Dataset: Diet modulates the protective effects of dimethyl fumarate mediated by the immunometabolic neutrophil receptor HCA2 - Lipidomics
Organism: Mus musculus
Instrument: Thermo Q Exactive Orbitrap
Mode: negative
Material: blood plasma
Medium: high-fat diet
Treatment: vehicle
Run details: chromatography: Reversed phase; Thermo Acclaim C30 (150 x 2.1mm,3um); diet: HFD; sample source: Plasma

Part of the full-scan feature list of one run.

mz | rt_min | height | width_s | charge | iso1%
469.7822 | 0.30 | 1.5e5 | 10 | - | -
483.7978 | 0.30 | 1.3e5 | 5 | - | -
352.8542 | 0.30 | 5.9e4 | 12 | - | -
366.8699 | 0.30 | 5.7e4 | 10 | - | -
413.7923 | 0.30 | 5.6e4 | 10 | - | -
497.8138 | 0.30 | 4.7e4 | 10 | - | -
465.7878 | 0.30 | 4.3e4 | 7 | - | -
674.7273 | 0.30 | 4.1e4 | 10 | - | -
670.7331 | 0.30 | 4.1e4 | 10 | - | -
656.7171 | 0.30 | 3.7e4 | 10 | - | -
660.7114 | 0.30 | 3.4e4 | 10 | - | -
1641.8581 | 1.19 | 7.2e5 | 4 | - | -
1729.9105 | 1.19 | 5.7e5 | 4 | - | -
1563.8440 | 1.22 | 6.4e5 | 15 | 1 | 77
1607.8683 | 1.22 | 5.7e5 | 15 | 1 | 79
1651.8973 | 1.22 | 5.3e5 | 13 | 1 | 78
1621.7977 | 1.22 | 3.9e5 | 9 | 1 | 75
578.8663 | 1.22 | 3.7e5 | 7 | - | -
1695.9210 | 1.22 | 3.5e5 | 13 | 1 | 103
1665.8261 | 1.22 | 3.5e5 | 12 | 1 | 85
1577.7739 | 1.22 | 3.4e5 | 9 | 1 | 77
1533.7478 | 1.22 | 3.3e5 | 12 | 1 | 78
1709.8485 | 1.22 | 3.1e5 | 11 | 1 | 71
1489.7226 | 1.22 | 3.1e5 | 12 | 1 | 80
1587.8024 | 1.22 | 2.7e5 | 9 | 1 | 88
1455.7260 | 1.22 | 2.6e5 | 12 | 1 | 50
1739.9450 | 1.22 | 2.6e5 | 15 | 1 | 78
1631.8260 | 1.22 | 2.4e5 | 12 | - | -
1753.8731 | 1.22 | 2.3e5 | 11 | - | -
1675.8561 | 1.22 | 2.2e5 | 9 | 1 | 77
1544.7788 | 1.22 | 2.2e5 | 9 | 1 | 106
1500.7529 | 1.22 | 2.1e5 | 12 | - | -
1827.9965 | 1.22 | 1.4e5 | 13 | 1 | 92
1431.7664 | 1.24 | 7.8e5 | 14 | 1 | 69
1519.8181 | 1.24 | 7.6e5 | 15 | 1 | 69
1387.7397 | 1.24 | 7.4e5 | 14 | 1 | 63
1343.7142 | 1.24 | 7.2e5 | 14 | 1 | 57
1475.7910 | 1.24 | 7.0e5 | 14 | 1 | 83
1299.6891 | 1.24 | 5.4e5 | 14 | 1 | 62
568.8379 | 1.24 | 4.5e5 | 4 | - | -
